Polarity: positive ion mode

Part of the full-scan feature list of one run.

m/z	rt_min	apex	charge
658.525	17.50	1.5e2	-
602.564	17.50	1.3e2	-
685.213	17.50	5.0e2	-
686.212	17.50	3.9e2	1
728.601	17.50	2.9e2	-
698.229	17.50	2.7e2	1
632.603	17.50	1.6e2	-
698.603	17.50	1.5e2	-
684.212	17.51	6.8e2	-
614.516	17.51	2.2e2	-
600.512	17.51	1.6e2	-
556.452	17.51	1.3e2	-
684.575	17.52	2.9e2	1
524.514	17.52	1.5e2	-
538.533	17.52	1.5e2	-
529.436	17.53	1.6e2	-
648.637	17.53	1.5e2	-
604.576	17.54	1.8e2	-
498.407	17.54	1.6e2	-
700.586	17.54	1.3e2	-
640.556	17.55	2.8e2	-
604.569	17.55	1.7e2	-
396.338	17.55	1.5e2	-
640.548	17.56	2.6e2	1
601.507	17.56	1.7e2	-
482.423	17.56	1.8e2	-
573.476	17.56	1.8e2	-
601.497	17.56	1.7e2	-
620.603	17.56	1.6e2	-
531.447	17.56	1.5e2	-
574.525	17.56	1.5e2	-
597.519	17.56	1.5e2	-
523.494	17.56	1.3e2	-
493.443	17.56	1.3e2	-
576.540	17.57	1.6e2	-
602.549	17.57	1.4e2	-
485.393	17.57	1.4e2	1
540.538	17.57	1.4e2	-
598.529	17.57	1.3e2	-
522.494	17.58	2.0e2	-
578.561	17.58	1.8e2	-
508.470	17.59	2.1e2	-
102.129	17.59	1.9e2	-
557.459	17.59	1.6e2	-
144.981	17.61	5.8e2	-
146.982	17.61	3.8e2	-
103.958	17.61	2.4e2	-
596.516	17.61	1.3e2	-
357.265	17.61	1.9e2	-
513.422	17.61	1.6e2	-
489.345	17.62	1.3e2	1
401.291	17.63	2.4e2	1
445.325	17.63	2.3e2	-
622.613	17.63	1.5e2	-
487.386	17.64	1.5e2	-
587.508	17.64	1.2e2	-
273.169	17.66	1.3e2	-
776.244	17.67	1.7e2	1
790.261	17.67	1.5e2	1
585.490	17.67	1.3e2	-
563.519	17.67	1.3e2	-
603.537	17.67	1.3e2	-
594.594	17.68	1.8e2	-
548.509	17.68	1.6e2	-
542.446	17.68	1.5e2	-
628.546	17.68	1.4e2	-
602.560	17.68	1.3e2	-
616.572	17.68	1.3e2	-
622.628	17.70	1.5e2	-
537.506	17.70	1.3e2	-
684.211	17.70	1.2e2	-
586.503	17.71	1.8e2	-
550.533	17.71	1.7e2	-
562.527	17.71	1.7e2	-
552.545	17.72	1.8e2	1
566.557	17.72	1.8e2	-
498.405	17.72	1.8e2	-
592.575	17.72	1.8e2	-
496.458	17.72	1.8e2	-
562.533	17.72	1.7e2	-
600.513	17.72	1.6e2	-
573.480	17.72	1.6e2	-
509.469	17.72	1.3e2	-
410.355	17.72	2.2e2	-
608.607	17.72	1.8e2	-
576.546	17.72	1.6e2	-
646.627	17.72	1.6e2	-
524.512	17.72	1.5e2	-
571.484	17.72	1.5e2	-
543.452	17.72	1.4e2	-
491.431	17.72	1.3e2	-
536.512	17.73	1.7e2	-
632.615	17.73	1.4e2	-
584.505	17.73	1.4e2	-
615.520	17.73	1.3e2	-
545.469	17.73	1.3e2	-
503.423	17.73	1.3e2	-
610.619	17.73	1.3e2	-
512.421	17.73	1.3e2	-
554.558	17.73	1.3e2	-
620.612	17.74	1.7e2	1
505.445	17.74	1.4e2	-
510.492	17.74	1.4e2	-
531.444	17.75	1.6e2	-
454.386	17.76	2.3e2	-
572.470	17.76	2.2e2	-
366.322	17.76	1.5e2	-
549.510	17.76	1.3e2	-
473.378	17.76	1.3e2	-
546.497	17.76	1.3e2	-
519.458	17.76	1.3e2	-
506.466	17.76	1.2e2	-
528.424	17.77	2.1e2	-
410.351	17.77	2.0e2	-
604.569	17.77	1.6e2	-
548.514	17.77	1.5e2	-
519.466	17.77	1.5e2	-
517.442	17.77	1.5e2	-
560.512	17.77	1.4e2	-
485.389	17.77	1.4e2	1
534.501	17.77	1.4e2	-
520.479	17.77	1.4e2	-
551.529	17.77	1.3e2	-
463.399	17.77	1.3e2	-
468.412	17.78	1.6e2	-
535.492	17.78	1.6e2	-
465.415	17.78	1.3e2	-
475.400	17.78	1.3e2	-
569.479	17.78	1.3e2	-
590.562	17.78	1.7e2	-
556.452	17.78	1.3e2	-
486.830	17.79	3.6e2	1
634.636	17.79	1.3e2	-
490.820	17.81	1.4e3	-
576.699	17.81	8.4e2	-
336.877	17.81	8.1e2	-
338.875	17.81	7.9e2	-
293.853	17.81	7.8e2	-
308.883	17.81	7.5e2	-
449.797	17.81	6.3e2	-
334.880	17.81	6.2e2	-
140.997	17.81	5.7e2	-
264.851	17.81	5.4e2	-
310.883	17.81	4.5e2	-
453.796	17.81	3.6e2	-
494.820	17.81	3.4e2	-
291.854	17.81	2.7e2	-
102.509	17.82	7.1e2	-
190.981	17.82	6.5e2	-
121.960	17.82	6.1e2	-
141.925	17.82	5.1e2	1
103.509	17.82	4.5e2	-
192.980	17.82	4.4e2	-
112.018	17.82	4.3e2	-
123.959	17.82	4.1e2	-
289.858	17.82	4.1e2	-
152.956	17.82	3.5e2	-
194.979	17.82	3.4e2	-
287.861	17.82	3.1e2	-
104.509	17.82	3.1e2	-
139.991	17.82	2.8e2	-
109.964	17.82	2.4e2	-
111.018	17.83	7.7e2	-
151.951	17.83	7.2e2	-
184.950	17.83	3.8e2	-
241.889	17.83	2.1e2	-
182.959	17.83	6.7e2	-
180.955	17.83	4.1e2	-
186.960	17.83	4.0e2	-
223.992	17.83	2.5e2	-
145.926	17.83	1.6e2	-
172.957	17.84	7.0e2	-
131.932	17.84	4.1e2	-
144.985	17.84	3.3e2	-
139.927	17.84	3.2e2	-
158.006	17.88	1.3e2	-
149.955	17.89	3.5e2	-
153.954	17.89	1.7e2	-
110.019	17.90	4.1e2	-
299.894	17.90	1.8e2	-
303.886	17.90	1.6e2	-
139.969	17.90	1.3e2	-
158.962	17.91	6.9e2	-
182.985	17.91	5.4e2	-
297.884	17.91	1.4e2	-
154.991	17.92	4.3e2	-
111.977	17.94	2.0e2	-
295.886	17.94	2.0e2	-
159.971	17.94	1.5e2	-
128.954	17.95	2.6e2	-
141.956	17.96	9.2e2	-
258.887	17.96	3.4e2	-
113.961	17.97	8.4e2	-
287.890	17.97	3.8e2	1
130.968	17.97	3.6e2	-
142.966	17.97	1.4e2	-
139.968	17.98	1.4e2	-
246.864	18.02	2.9e2	-
246.866	18.05	2.6e2	1
363.793	18.06	1.4e2	-
